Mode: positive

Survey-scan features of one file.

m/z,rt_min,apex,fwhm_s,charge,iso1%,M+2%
584.509,17.50,2.2e2,8,-,-,-
670.607,17.51,2.7e2,22,-,-,-
619.595,17.51,2.4e2,19,-,-,-
652.662,17.51,2.4e2,11,-,-,-
464.423,17.52,3.0e2,47,-,-,-
557.471,17.52,2.6e2,12,-,-,-
533.482,17.52,2.5e2,57,-,-,-
615.536,17.52,2.3e2,16,-,-,-
509.482,17.53,2.9e2,76,-,-,-
490.437,17.53,2.7e2,18,-,-,-
561.505,17.54,2.5e2,6,-,-,-
545.479,17.54,2.2e2,56,-,-,-
513.424,17.54,2.1e2,17,-,-,-
482.466,17.55,3.0e2,12,-,-,-
552.540,17.56,5.2e2,3,-,-,-
479.434,17.56,2.6e2,86,-,-,-
598.531,17.56,2.5e2,27,-,-,-
517.444,17.56,2.4e2,23,-,-,-
531.451,17.56,2.9e2,9,-,-,-
688.667,17.56,2.2e2,11,-,-,-
537.511,17.57,2.9e2,8,-,-,-
567.563,17.58,2.4e2,17,-,-,-
672.629,17.58,2.4e2,13,1,50,-
670.596,17.59,2.9e2,18,-,-,-
624.632,17.60,3.0e2,3,-,-,-
674.659,17.60,2.5e2,6,-,-,-
445.327,17.61,2.6e2,5,-,-,-
401.293,17.61,2.3e2,75,-,-,-
531.457,17.63,2.5e2,13,-,-,-
626.566,17.63,2.1e2,4,-,-,-
658.621,17.64,2.4e2,13,-,-,-
445.334,17.65,2.6e2,10,-,-,-
596.606,17.66,3.8e2,15,-,-,-
699.508,17.66,3.3e2,5,1,62,-
644.602,17.66,2.8e2,4,-,-,-
595.596,17.66,2.3e2,12,-,-,-
650.649,17.67,3.1e2,12,-,-,-
612.549,17.67,2.5e2,9,-,-,-
638.652,17.67,2.3e2,17,-,-,-
624.639,17.68,2.9e2,5,-,-,-
571.485,17.68,2.4e2,10,-,-,-
698.626,17.68,2.1e2,13,-,-,-
467.432,17.69,2.2e2,33,-,-,-
529.448,17.70,3.0e2,7,-,-,-
452.419,17.70,2.8e2,36,-,-,-
556.474,17.70,2.5e2,15,-,-,-
624.633,17.71,3.2e2,6,-,-,-
507.470,17.71,3.2e2,165,-,-,-
605.578,17.71,2.6e2,24,-,-,-
688.662,17.71,2.1e2,7,-,-,-
453.414,17.71,2.1e2,4,-,-,-
614.540,17.72,3.7e2,11,-,-,-
610.621,17.72,3.4e2,11,-,-,-
491.434,17.72,2.5e2,29,-,-,-
674.651,17.72,2.5e2,25,-,-,-
502.437,17.72,2.1e2,24,-,-,-
636.635,17.72,4.0e2,20,-,-,-
551.529,17.72,3.3e2,41,-,-,-
466.438,17.72,3.1e2,53,-,-,-
563.529,17.72,3.0e2,7,-,-,-
644.608,17.72,3.0e2,7,-,-,-
493.450,17.72,2.8e2,36,-,-,-
530.467,17.72,2.8e2,15,-,-,-
684.601,17.72,2.5e2,6,-,-,-
516.453,17.72,2.4e2,70,-,-,-
475.402,17.72,2.4e2,27,-,-,-
511.499,17.72,2.2e2,6,-,-,-
473.381,17.72,2.2e2,8,-,-,-
552.546,17.73,5.2e2,12,1,45,-
608.606,17.73,4.7e2,16,1,53,-
482.459,17.73,3.6e2,2,-,-,-
586.519,17.73,3.5e2,19,-,-,-
518.469,17.73,3.4e2,57,-,-,-
535.499,17.73,3.1e2,57,-,-,-
539.531,17.73,2.6e2,18,-,-,-
503.429,17.73,2.4e2,65,-,-,-
476.421,17.73,2.4e2,24,-,-,-
462.406,17.73,2.2e2,128,-,-,-
628.569,17.74,2.7e2,19,-,-,-
519.465,17.74,2.7e2,87,-,-,-
573.492,17.74,2.6e2,15,-,-,-
495.465,17.74,2.5e2,10,-,-,-
543.456,17.74,2.4e2,10,-,-,-
585.504,17.74,2.3e2,8,-,-,-
421.354,17.74,2.2e2,35,-,-,-
623.627,17.74,2.1e2,16,-,-,-
603.563,17.74,2.1e2,10,-,-,-
572.492,17.75,3.9e2,8,-,-,-
528.436,17.75,3.1e2,11,-,-,-
642.584,17.75,2.9e2,5,-,-,-
465.417,17.75,2.7e2,48,-,-,-
477.419,17.75,2.5e2,106,-,-,-
463.402,17.75,2.4e2,18,-,-,-
419.337,17.75,2.3e2,29,-,-,-
523.497,17.76,3.2e2,15,-,-,-
565.540,17.76,3.1e2,5,-,-,-
479.433,17.76,2.8e2,12,-,-,-
544.484,17.76,2.8e2,59,-,-,-
561.514,17.76,2.7e2,44,-,-,-
410.363,17.76,2.7e2,74,-,-,-
481.448,17.76,2.4e2,16,-,-,-
489.413,17.76,2.3e2,19,-,-,-
424.384,17.76,2.1e2,17,-,-,-
515.435,17.76,2.1e2,10,-,-,-
440.385,17.77,3.8e2,8,-,-,-
521.483,17.77,3.3e2,56,-,-,-
656.583,17.77,2.7e2,7,-,-,-
525.516,17.77,2.6e2,14,-,-,-
664.667,17.77,2.6e2,22,-,-,-
698.617,17.77,2.4e2,7,-,-,-
559.494,17.77,2.4e2,51,-,-,-
633.607,17.77,2.3e2,11,-,-,-
557.476,17.77,2.2e2,4,-,-,-
454.409,17.78,3.7e2,10,-,-,-
554.556,17.78,3.5e2,7,1,35,-
482.466,17.78,2.8e2,3,-,-,-
684.608,17.78,2.7e2,13,-,-,-
672.632,17.78,2.1e2,4,-,-,-
649.642,17.78,2.1e2,59,-,-,-
533.477,17.78,2.8e2,14,-,-,-
103.960,17.79,3.0e2,5,-,-,-
486.825,17.80,1.4e3,3,1,39,46
527.852,17.80,9.5e2,3,1,40,-
146.985,17.80,4.6e2,16,-,-,-
445.796,17.80,3.0e2,3,-,-,-
311.879,17.81,6.9e2,2,-,-,-
190.984,17.81,6.5e2,2,-,-,-
336.880,17.81,5.7e2,2,-,-,-
338.879,17.81,5.7e2,2,-,-,-
293.857,17.81,4.5e2,3,-,-,-
192.984,17.81,4.3e2,2,-,-,-
100.513,17.81,3.5e2,2,-,-,-
304.888,17.81,3.2e2,3,-,-,-
194.985,17.81,3.1e2,2,-,-,-
107.967,17.81,2.2e2,2,-,-,-
102.512,17.82,6.2e2,2,-,-,-
103.511,17.82,3.8e2,2,-,-,-
139.930,17.82,3.6e2,3,-,-,-
104.510,17.82,2.8e2,2,-,-,-
141.927,17.83,4.7e2,3,1,13,68
180.958,17.83,4.5e2,3,-,-,-
144.987,17.83,3.9e2,3,-,-,-
223.996,17.83,2.6e2,4,1,23,-
172.961,17.83,8.1e2,3,-,-,-
158.965,17.83,7.8e2,17,-,-,-
174.961,17.83,4.8e2,2,-,-,-
128.956,17.83,3.0e2,18,-,-,-
131.935,17.84,4.6e2,3,1,9,49
110.021,17.87,5.1e2,14,-,-,-
149.959,17.87,3.2e2,10,-,-,-
295.887,17.89,2.1e2,10,-,-,-
182.988,17.90,6.9e2,13,-,-,-
130.971,17.91,3.8e2,19,-,-,-
141.958,17.93,9.9e2,37,-,-,-
154.994,17.94,5.2e2,16,1,13,-
111.981,17.94,2.1e2,10,-,-,-
258.891,17.94,4.4e2,16,-,-,-
113.963,17.97,8.6e2,27,-,-,-
287.893,17.98,5.4e2,13,-,-,-
246.869,18.00,3.1e2,16,-,-,-
